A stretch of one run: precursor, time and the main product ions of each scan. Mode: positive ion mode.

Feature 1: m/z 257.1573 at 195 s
114.946:40 131.060:61 132.066:86 132.959:69 133.071:51 142.955:100 146.086:47 150.969:58 158.940:39 173.961:61 187.124:78 188.127:40 191.976:60 215.153:44

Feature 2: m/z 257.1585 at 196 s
131.060:100 132.067:53 132.959:10 133.074:15 145.079:15 159.093:18 171.093:14 185.108:10 187.124:70 188.128:12 199.124:21 200.127:16 215.155:7 239.151:11

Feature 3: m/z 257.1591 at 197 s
131.060:100 132.068:77 132.958:10 133.075:21 145.076:15 159.092:12 171.090:8 185.105:8 187.124:71 188.126:10 197.110:9 199.124:29 215.154:9 239.155:10

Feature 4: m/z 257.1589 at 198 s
98.972:26 104.046:20 119.061:17 131.060:100 132.068:76 132.958:55 133.074:19 142.954:29 159.000:15 159.091:38 187.123:86 197.107:22 199.123:17 239.154:17

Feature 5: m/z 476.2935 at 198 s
133.085:100 134.089:20 135.094:17 152.118:15 175.095:18 177.110:60 178.113:17 179.070:13 221.138:20 265.167:18 272.939:25 371.219:14 459.291:25 460.286:30

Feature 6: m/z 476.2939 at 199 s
97.059:15 104.989:17 133.087:100 133.112:20 177.114:61 221.135:27 249.110:15 261.903:17 276.975:15 317.078:19 371.221:16 415.279:18 459.282:46 460.279:17

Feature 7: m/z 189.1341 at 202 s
119.060:7 131.061:26 132.068:100 133.071:12 145.076:15 146.082:4

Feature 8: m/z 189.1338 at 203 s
119.060:7 131.060:22 132.068:100 133.071:15 145.077:13 146.082:4

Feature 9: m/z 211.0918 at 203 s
130.962:46 140.071:26 142.956:23 153.049:30 157.081:28 157.961:27 159.929:26 167.060:57 168.068:24 183.078:25 184.085:100 187.088:31 194.072:52 195.075:60

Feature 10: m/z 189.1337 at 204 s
90.946:11 97.050:12 119.063:20 130.976:12 131.061:50 131.955:13 132.068:100 132.959:12 133.071:39 133.097:13 139.115:15 145.078:37 146.086:20 150.089:13

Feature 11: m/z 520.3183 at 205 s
131.069:14 133.086:100 134.120:9 175.091:13 177.113:71 229.143:11 255.107:17 263.138:14 265.171:12 327.210:9 378.726:9 397.250:10 503.303:33 504.315:13

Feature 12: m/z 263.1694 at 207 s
131.059:50 132.067:73 133.075:69 134.078:9 145.076:25 146.081:8 157.076:9 161.071:15 169.076:18 172.100:9 183.092:9 227.155:62 245.165:100 246.170:13

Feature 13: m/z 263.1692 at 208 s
92.047:5 131.060:37 132.068:60 133.076:63 145.076:17 161.071:13 169.076:10 171.091:7 183.091:7 185.108:4 227.155:57 228.157:8 245.166:100 246.169:10

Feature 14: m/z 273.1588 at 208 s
60.915:37 98.977:37 125.064:40 132.955:64 147.078:40 159.090:54 167.965:43 174.081:38 185.099:38 211.130:51 229.175:43 255.153:82 257.173:75 271.149:100

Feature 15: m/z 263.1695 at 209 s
131.059:49 132.068:73 133.076:87 134.079:14 145.075:28 159.092:8 161.070:16 169.077:11 171.091:7 184.100:6 227.154:57 228.159:7 245.166:100 246.168:20

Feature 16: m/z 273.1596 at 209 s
130.958:63 142.121:64 160.108:56 171.090:82 173.064:64 173.114:59 173.960:82 180.996:70 186.099:68 208.885:57 213.007:77 229.175:100 243.114:56 255.152:59

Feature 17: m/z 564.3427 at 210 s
133.084:100 134.088:13 177.113:31 221.143:14 256.929:10 265.164:10 273.167:18 309.190:13 327.210:16 353.211:10 441.264:11 459.272:13 547.333:28 561.931:10

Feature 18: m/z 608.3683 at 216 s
133.086:100 176.102:9 177.111:46 221.132:18 253.137:9 265.174:14 351.188:9 353.222:20 371.230:9 415.263:9 549.825:9 571.246:9 591.370:22 592.361:21

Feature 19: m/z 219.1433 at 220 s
98.972:18 131.060:57 132.068:100 133.074:14 134.076:12 145.075:43 146.082:10 157.074:9 158.084:9 159.094:9 171.093:17 172.098:9 201.140:94 202.145:15

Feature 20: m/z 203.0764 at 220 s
102.031:11 117.057:9 119.057:7 129.045:43 130.035:6 132.069:7 143.060:21 144.068:25 147.052:5 157.077:100 158.082:37 159.089:12 185.070:30 186.073:5

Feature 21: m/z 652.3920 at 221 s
89.097:14 133.086:100 157.093:14 177.115:24 178.116:13 221.138:22 323.981:13 353.206:20 426.687:13 468.882:13 469.860:13 591.359:19 622.025:33 635.388:17

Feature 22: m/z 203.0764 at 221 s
102.033:9 103.036:10 105.071:11 129.044:33 130.059:10 131.063:10 143.060:22 144.068:27 145.067:17 147.049:8 157.076:100 158.082:60 159.090:14 185.072:23

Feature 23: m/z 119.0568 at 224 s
68.193:16 68.520:13 92.048:5 93.037:8 109.518:5 110.369:10 115.598:12 119.060:100

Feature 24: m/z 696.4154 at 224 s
131.067:18 133.085:100 175.100:22 177.112:62 221.138:20 245.149:11 298.856:12 457.987:12 460.650:14 480.475:12 503.337:12 601.255:12 636.378:14 679.408:38

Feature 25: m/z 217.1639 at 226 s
98.974:15 106.035:4 114.951:8 117.071:4 132.959:24 142.954:12 145.075:100 146.078:16 157.052:4 158.088:4 159.091:6 160.096:4 189.133:4 191.971:5

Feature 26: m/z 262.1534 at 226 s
98.975:55 131.063:44 132.067:100 133.075:48 145.072:36 157.077:37 170.085:22 171.103:34 173.071:41 215.154:74 216.157:24 243.149:98 243.190:30 245.169:28

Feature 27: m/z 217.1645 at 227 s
90.948:13 98.971:23 114.946:8 125.157:8 131.083:8 132.957:53 138.066:8 142.953:25 145.076:100 146.076:17 149.958:9 150.966:13 177.090:11 191.972:8

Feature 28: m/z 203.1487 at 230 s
78.900:5 96.997:6 98.969:12 128.956:5 130.972:6 131.059:22 131.929:6 132.067:100 133.071:15 144.077:5 145.031:5 145.077:42 170.080:6 185.090:6

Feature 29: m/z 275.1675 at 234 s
131.059:26 132.067:57 132.959:11 133.075:19 145.076:13 148.973:9 173.962:15 187.123:10 215.066:14 215.156:47 233.075:10 243.149:100 244.154:16 273.189:9

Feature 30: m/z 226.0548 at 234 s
76.894:6 99.076:6 136.159:5 139.051:5 153.045:68 154.049:12 175.032:7 180.056:100 181.057:9 189.043:6 198.067:92 199.073:13 208.048:23 209.051:7

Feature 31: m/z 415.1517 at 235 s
87.007:12 131.060:16 151.011:13 153.018:14 165.019:14 192.051:11 199.079:11 209.050:44 227.059:100 228.065:13 245.071:81 246.075:19 263.080:65 264.088:12

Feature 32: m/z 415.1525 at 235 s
171.033:12 182.041:14 209.046:42 210.055:20 225.018:11 227.058:100 228.062:17 231.047:14 245.071:64 245.133:14 246.071:14 247.065:15 263.081:42 343.016:12

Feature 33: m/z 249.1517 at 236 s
104.047:10 127.953:6 131.059:100 132.066:9 133.076:8 145.076:8 177.051:8 178.923:11 187.062:7 187.085:7 227.056:8 229.132:9 229.166:9 247.146:9

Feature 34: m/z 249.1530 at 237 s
56.989:16 92.916:17 120.086:13 131.060:100 132.066:17 133.074:31 150.001:14 167.915:18 178.921:38 185.925:21 186.941:14 209.935:15 229.165:23 232.198:16

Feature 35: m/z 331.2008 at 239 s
111.081:72 132.962:69 136.080:64 164.009:100 168.922:61 189.020:66 191.006:62 201.033:61 217.127:68 223.939:66 251.170:66 257.267:61 311.164:99 312.913:61

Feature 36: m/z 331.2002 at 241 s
104.085:18 154.012:19 169.083:19 172.192:18 192.998:22 210.114:22 211.090:18 217.092:21 222.906:19 239.063:21 242.234:22 295.146:18 326.388:20 329.197:100

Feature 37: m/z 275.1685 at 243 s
98.972:14 124.861:11 131.062:39 132.068:38 132.956:32 133.076:17 145.076:20 157.082:15 191.974:15 227.153:30 245.166:100 246.166:11 257.205:13 273.167:18

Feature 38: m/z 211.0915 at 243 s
110.973:32 114.977:32 121.101:34 125.039:35 130.964:36 134.053:32 140.955:37 142.957:45 143.957:32 157.073:35 167.059:100 167.084:34 168.070:51 194.072:34

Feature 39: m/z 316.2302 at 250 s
119.057:16 145.077:26 159.093:16 166.949:41 184.956:28 196.946:15 208.957:25 256.967:19 271.219:33 272.040:15 275.095:16 298.243:14 299.210:100 300.213:38

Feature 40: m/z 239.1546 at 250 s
98.973:100 105.064:21 116.979:22 128.068:12 138.990:12 148.078:14 157.020:12 162.969:13 168.052:13 174.987:14 191.110:17 193.028:12 196.048:13 197.069:12

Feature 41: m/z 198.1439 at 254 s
98.975:100 103.067:13 116.971:35 118.962:18 124.009:16 144.074:16 144.949:31 146.060:18 151.995:15 158.974:19 159.085:14 171.081:19 181.079:14 182.928:15

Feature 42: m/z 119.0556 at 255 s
63.927:15 77.988:12 92.048:15 119.059:100

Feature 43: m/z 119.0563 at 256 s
92.046:11 119.059:100

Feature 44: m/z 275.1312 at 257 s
114.947:18 132.067:18 132.960:23 158.936:16 171.090:25 172.101:20 173.956:16 183.095:19 186.116:37 196.106:19 197.108:19 209.103:23 229.134:100 257.201:17

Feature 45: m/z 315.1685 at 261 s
105.034:46 145.110:52 158.973:54 161.063:46 174.076:46 192.049:52 198.028:52 208.087:55 208.959:100 226.105:51 229.078:46 250.185:52 272.218:48 299.211:70

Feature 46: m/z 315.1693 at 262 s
133.083:55 137.093:82 166.947:86 169.051:61 182.976:58 186.091:74 187.096:58 197.008:55 198.896:60 208.957:100 213.136:61 249.073:68 253.172:79 256.974:55

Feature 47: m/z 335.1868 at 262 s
132.066:21 158.089:14 175.125:16 187.088:26 190.954:14 191.985:14 227.156:45 228.161:19 232.965:17 245.162:100 246.166:18 253.061:16 317.184:22 318.190:24

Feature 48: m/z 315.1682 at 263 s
105.065:37 139.056:37 140.898:41 175.007:100 176.002:53 193.018:64 193.084:46 210.118:41 212.031:58 215.002:39 225.144:39 229.037:43 233.065:38 298.153:39

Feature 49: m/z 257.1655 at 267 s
97.988:15 98.975:34 105.069:15 132.959:100 142.953:66 149.962:22 150.969:25 158.942:31 158.994:34 159.090:17 173.960:42 183.078:16 191.973:21 255.153:21

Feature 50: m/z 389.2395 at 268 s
119.055:95 142.962:92 180.045:83 184.099:86 191.000:90 203.075:83 215.119:81 232.974:83 256.961:89 291.039:83 291.090:81 327.117:95 371.133:100 387.254:86

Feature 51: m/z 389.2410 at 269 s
144.997:58 164.986:57 209.144:60 223.134:63 241.124:60 244.141:68 262.073:63 263.182:100 269.106:71 281.181:67 310.915:76 328.093:58 347.053:61 387.232:73

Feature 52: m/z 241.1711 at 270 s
98.973:100 101.945:11 105.067:15 107.047:11 116.985:17 156.898:12 165.172:12 171.077:11 176.982:11 177.013:16 195.020:11 199.076:12 203.074:10 205.123:11

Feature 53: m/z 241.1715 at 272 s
98.973:100 105.063:9 116.982:11 155.055:11 156.896:10 157.896:11 158.083:11 165.098:13 170.095:11 173.036:12 187.104:12 197.066:10 218.977:9 225.075:10

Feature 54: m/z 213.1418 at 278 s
114.946:33 119.081:10 130.960:10 131.952:16 132.957:100 142.952:37 143.955:9 148.973:9 149.958:13 150.968:21 185.071:10 191.965:9 210.094:13 211.099:12

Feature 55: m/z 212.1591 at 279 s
114.946:49 130.960:17 132.958:100 140.958:16 141.066:13 142.953:56 149.954:14 150.969:37 166.161:15 168.064:14 173.961:15 184.088:34 191.967:13 194.072:20

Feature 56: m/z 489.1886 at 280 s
99.040:17 105.069:21 111.053:16 121.062:19 205.069:18 207.090:56 223.086:100 224.088:33 253.010:15 268.033:16 369.148:17 370.154:16 390.086:16 487.274:17

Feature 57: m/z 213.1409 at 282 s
90.944:8 114.947:29 130.963:10 131.948:16 132.959:100 133.960:10 142.953:39 149.961:10 150.968:25 172.091:9 173.959:9 184.095:13 191.973:10 211.098:16

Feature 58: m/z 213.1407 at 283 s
114.947:42 130.961:15 131.949:16 132.958:100 133.960:9 140.953:10 142.954:41 150.969:23 150.990:10 168.068:12 184.085:10 191.970:16 194.078:10 211.095:13

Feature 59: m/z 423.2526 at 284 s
245.161:35 246.827:20 252.145:20 264.190:23 271.187:29 289.180:23 337.190:40 337.229:23 353.226:58 354.225:27 377.261:100 378.259:21 403.288:21 421.307:38

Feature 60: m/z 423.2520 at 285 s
245.162:24 255.150:32 271.177:27 279.185:24 291.189:24 323.168:31 337.183:23 337.224:28 338.191:40 353.227:52 377.259:100 378.264:35 405.248:23 421.308:49

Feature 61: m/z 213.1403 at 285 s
114.949:29 115.959:13 116.927:13 130.959:21 131.952:13 132.957:100 133.959:11 142.953:86 149.964:20 150.967:15 171.967:11 173.962:12 185.094:15 211.098:13

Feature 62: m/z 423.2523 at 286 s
159.133:67 160.055:65 226.072:62 227.150:85 242.147:68 245.174:64 251.154:97 271.175:62 317.967:69 354.238:66 359.244:100 377.256:92 387.255:85 421.302:92

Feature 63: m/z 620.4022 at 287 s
168.003:9 186.966:11 331.950:13 351.970:21 393.971:23 395.973:10 413.973:18 415.977:15 455.985:16 475.994:37 477.990:58 540.003:100 541.006:9 558.015:30

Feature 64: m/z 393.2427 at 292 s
100.971:34 119.061:51 145.026:31 159.093:49 162.943:60 191.940:38 211.011:36 254.078:31 297.991:32 302.156:31 337.095:44 347.250:70 349.260:100 350.262:41

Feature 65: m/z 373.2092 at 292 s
127.006:76 147.013:79 155.090:86 171.055:93 201.076:82 204.892:79 214.929:100 237.124:79 250.225:76 253.042:77 259.162:87 289.109:83 290.943:99 293.930:97

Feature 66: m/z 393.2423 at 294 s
118.921:42 159.092:70 162.031:42 162.949:57 197.077:49 277.108:43 288.994:52 299.063:41 347.248:100 348.253:58 349.267:52 350.278:43 363.199:48 375.241:50

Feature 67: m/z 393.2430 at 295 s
119.060:39 124.868:29 133.099:30 159.091:66 159.990:30 226.149:37 250.131:33 281.031:29 321.017:30 347.253:91 348.255:42 349.261:100 350.272:39 355.127:29

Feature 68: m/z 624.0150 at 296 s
455.987:3 475.995:4 477.992:5 540.006:12 558.015:5 622.028:100

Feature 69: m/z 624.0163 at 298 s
455.984:4 477.990:4 540.005:12 558.019:4 622.028:100

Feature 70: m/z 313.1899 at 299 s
135.019:33 146.936:31 148.914:37 150.055:31 151.040:31 157.098:32 160.095:30 175.106:32 201.126:32 220.971:35 230.103:33 233.122:42 269.165:35 271.154:100

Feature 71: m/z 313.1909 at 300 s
154.941:41 166.127:37 167.918:41 170.087:37 175.978:38 196.071:41 211.081:37 212.035:42 213.098:39 226.102:64 227.126:38 260.014:44 271.158:100 274.977:38

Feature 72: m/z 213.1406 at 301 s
58.015:9 114.946:42 130.960:16 131.951:19 132.957:100 133.924:8 142.953:45 143.955:8 150.969:36 165.095:9 191.973:9 195.082:8 211.103:13 211.138:8

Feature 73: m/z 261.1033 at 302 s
81.984:15 98.975:100 117.955:16 132.061:21 142.079:16 144.067:25 145.072:15 146.033:17 159.005:15 184.983:15 193.072:16 241.132:30 243.145:17 259.093:32

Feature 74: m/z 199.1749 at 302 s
98.972:100 100.962:12 114.102:13 116.970:13 122.948:19 128.959:13 140.957:19 153.022:14 154.074:12 157.075:15 157.972:12 174.982:12 176.992:15 182.146:15

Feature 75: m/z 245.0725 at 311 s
90.942:84 118.005:77 132.053:81 148.091:81 149.979:100 157.075:77 160.904:77 161.033:89 173.075:88 181.028:88 184.986:75 204.986:92 218.089:77 229.115:80

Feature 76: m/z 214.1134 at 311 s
114.947:58 124.036:15 127.942:15 131.953:20 132.957:100 138.024:14 138.878:14 140.960:13 142.954:39 150.970:47 153.086:14 173.953:21 184.105:13 204.972:13

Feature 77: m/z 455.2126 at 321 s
150.062:60 211.085:100 213.088:69 233.935:78 241.090:73 261.144:60 264.992:65 279.051:65 295.097:67 335.888:60 347.379:62 352.957:64 417.243:69 418.236:60

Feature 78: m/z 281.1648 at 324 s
113.027:15 119.048:28 132.964:14 136.933:14 147.117:15 153.970:14 171.064:100 171.126:13 172.071:14 181.050:15 190.954:14 192.030:13 195.109:14 219.092:15

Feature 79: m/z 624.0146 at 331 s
289.948:3 393.973:4 475.989:4 477.990:5 540.007:15 558.016:4 622.028:100

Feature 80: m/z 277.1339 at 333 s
85.098:9 114.945:8 132.071:9 155.053:8 159.922:9 163.017:10 167.061:8 173.965:9 183.039:11 185.048:9 201.049:100 219.053:34 240.732:9 274.979:8

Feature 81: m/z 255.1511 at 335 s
90.944:12 95.081:15 98.974:22 109.096:12 114.932:13 131.947:23 132.957:100 139.096:12 142.954:42 150.969:22 161.093:13 173.960:37 174.967:14 194.047:14

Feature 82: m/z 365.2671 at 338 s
67.880:13 113.013:15 126.048:14 178.116:13 183.172:13 240.235:26 262.214:47 262.976:14 281.094:14 289.697:14 307.270:100 308.280:20 345.946:16 363.173:14

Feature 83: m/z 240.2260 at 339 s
95.085:11 98.974:100 109.102:10 116.984:18 122.951:12 128.066:10 136.953:13 174.902:18 180.980:19 181.076:12 182.965:11 199.034:11 219.089:14 227.063:18

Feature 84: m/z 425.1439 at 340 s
133.083:64 199.053:50 204.028:64 224.041:50 231.922:53 237.001:51 250.046:50 264.135:55 266.074:54 305.108:100 308.253:50 319.050:54 325.093:52 344.653:53

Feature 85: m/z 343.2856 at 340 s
104.995:8 130.963:8 132.014:9 146.084:8 181.082:9 189.070:8 222.149:8 224.980:7 227.097:8 240.232:100 241.233:22 262.980:11 283.124:9 341.237:10

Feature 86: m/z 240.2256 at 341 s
91.058:10 98.975:100 111.038:10 112.987:17 116.985:16 119.051:32 121.064:10 124.997:12 158.994:11 174.903:11 175.899:11 192.082:8 222.994:8 224.124:10

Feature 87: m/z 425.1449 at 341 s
104.994:81 106.889:78 119.051:82 134.074:76 163.078:78 180.986:76 226.001:75 256.015:79 282.099:78 292.857:79 321.060:81 324.988:75 341.235:100 365.219:76

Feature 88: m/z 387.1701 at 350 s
93.069:11 99.041:6 103.051:10 105.069:100 106.071:10 119.048:7 121.063:16 143.093:6 163.152:8 211.162:6 237.777:7 244.024:7 247.878:6 267.120:6

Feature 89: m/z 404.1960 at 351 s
105.069:100 106.072:8 111.043:7 121.064:63 122.068:6 129.053:17 147.066:13 166.039:11 175.045:6 185.015:6 203.025:6 204.057:8 213.069:9 226.071:10

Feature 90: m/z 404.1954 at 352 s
103.054:8 105.069:100 106.073:12 111.043:15 119.048:13 121.065:67 122.069:7 129.053:6 131.016:7 147.063:9 166.040:8 226.213:6 257.031:7 267.125:8

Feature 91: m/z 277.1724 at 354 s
119.082:18 123.040:10 131.083:30 144.096:11 147.081:11 149.966:11 159.126:19 175.151:11 179.106:33 191.975:10 219.144:16 221.118:12 235.169:100 236.178:19

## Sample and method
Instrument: impact
Preparation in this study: Sea surface water extracted on C18 or carbon solid phase; aerosol collected as sea spray; injections of 5-20 uL; reversed-phase LC on Bruker maXis Impact QTOF.
Study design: Marine sea surface water and sea spray aerosol samples were collected over a period of weeks in a mesocosm-type study (CAICE). Surface water was extracted on C18 or carbon (CARB) solid-phase filters and compared with aerosol samples by LC-MS.
Sample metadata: method: injection 10 uL; extract: aerosol headspace collection; material: sea spray aerosol
Title: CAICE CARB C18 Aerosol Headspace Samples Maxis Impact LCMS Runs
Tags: CAICE
